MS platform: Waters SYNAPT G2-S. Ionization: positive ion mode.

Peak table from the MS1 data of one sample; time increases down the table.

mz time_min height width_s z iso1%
185.0965 4.24 5.1e2 95 - -
727.2308 4.24 5.0e2 20 - -
375.2128 4.24 4.1e2 69 - -
169.1011 4.29 1.3e3 90 - -
157.1011 4.29 1.3e3 41 - -
650.1672 4.29 1.3e3 62 - -
155.0857 4.29 1.2e3 98 - -
241.1948 4.29 1.1e3 25 - -
634.1917 4.29 1.0e3 32 - -
239.1785 4.29 9.9e2 156 - -
295.2410 4.29 9.0e2 128 - -
228.1466 4.29 8.7e2 25 - -
465.2792 4.29 8.6e2 20 - -
277.1929 4.29 8.5e2 29 - -
666.1410 4.29 7.2e2 119 - -
368.1875 4.29 6.1e2 41 - -
237.1973 4.29 6.0e2 40 - -
652.1636 4.29 5.6e2 24 - -
255.1735 4.29 5.4e2 69 - -
274.2008 4.29 5.4e2 69 - -
463.3002 4.29 5.3e2 53 - -
803.2553 4.29 5.1e2 41 - -
577.3642 4.29 4.8e2 45 - -
207.1173 4.29 4.7e2 25 - -
168.0927 4.29 4.5e2 15 - -
761.5931 4.29 4.1e2 32 - -
235.1475 4.29 3.9e2 45 - -
179.0854 4.37 1.4e3 37 - -
519.2957 4.37 8.1e2 98 - -
614.1779 4.37 6.3e2 77 - -
153.0711 4.37 6.3e2 29 - -
289.1418 4.37 6.2e2 20 - -
137.3406 4.43 1.1e3 32 - -
137.3291 4.43 9.5e2 28 - -
727.2243 4.43 9.2e2 86 - -
181.0086 4.43 8.1e2 24 - -
595.2144 4.43 6.9e2 25 - -
137.2659 4.43 6.6e2 24 - -
515.3184 4.43 6.4e2 54 - -
137.2782 4.43 6.0e2 28 - -
137.1327 4.43 5.7e2 28 - -
279.2090 4.43 4.4e2 40 - -
205.0976 4.43 4.0e2 25 - -
137.3091 4.49 1.4e3 15 - -
196.9841 4.49 1.1e3 25 - -
135.0666 4.49 1.1e3 25 - -
271.0918 4.49 9.0e2 24 - -
137.2924 4.49 7.5e2 44 - -
758.5557 4.49 7.4e2 62 - -
122.0236 4.49 7.1e2 28 - -
137.2514 4.49 6.8e2 20 - -
541.2634 4.49 6.7e2 40 - -
760.5871 4.49 6.4e2 49 - -
219.0356 4.49 6.2e2 20 - -
343.2940 4.49 6.0e2 49 - -
286.3098 4.49 4.4e2 74 - -
137.2978 4.57 9.5e2 37 - -
803.2357 4.57 9.0e2 82 - -
137.3139 4.57 7.7e2 32 - -
137.2191 4.57 6.7e2 36 - -
137.2050 4.57 6.7e2 28 - -
368.4252 4.57 5.8e2 82 - -
763.2237 4.57 5.5e2 17 - -
388.3932 4.57 5.2e2 123 - -
712.2659 4.57 5.1e2 24 - -
137.3571 4.57 4.8e2 21 - -
261.1858 4.57 4.7e2 42 - -
137.3226 4.63 9.6e2 25 - -
137.1061 4.63 6.7e2 36 - -
137.3454 4.63 6.1e2 37 - -
137.1935 4.63 4.8e2 40 - -
608.3878 4.63 3.3e2 37 - -
803.2441 4.71 1.1e3 115 - -
268.2626 4.71 1.0e3 57 - -
180.0322 4.71 8.3e2 24 - -
137.2713 4.71 5.3e2 32 - -
296.2947 4.71 4.9e2 77 - -
173.0421 4.71 4.8e2 25 - -
603.2873 4.77 1.1e3 32 - -
802.2351 4.77 8.8e2 25 - -
206.1176 4.77 7.6e2 117 - -
228.1019 4.77 7.2e2 40 - -
126.0226 4.77 7.1e2 52 - -
327.0771 4.77 6.0e2 17 - -
522.3585 4.77 5.5e2 28 - -
268.9778 4.77 4.3e2 72 - -
201.1116 4.77 3.8e2 33 - -
399.2516 4.77 3.5e2 28 - -
335.2376 4.85 5.3e2 57 - -
241.2352 4.85 4.9e2 54 - -
838.2333 4.85 4.1e2 50 - -
137.2387 4.85 3.6e2 36 - -
161.1331 4.85 3.0e2 50 - -
613.1817 4.91 1.2e3 94 - -
195.1132 4.91 6.0e2 15 - -
137.1586 4.91 5.4e2 40 - -
343.9913 4.91 5.2e2 151 - -
411.9825 4.91 5.1e2 20 - -
227.1839 4.91 4.1e2 32 - -
504.1060 4.91 3.4e2 40 - -
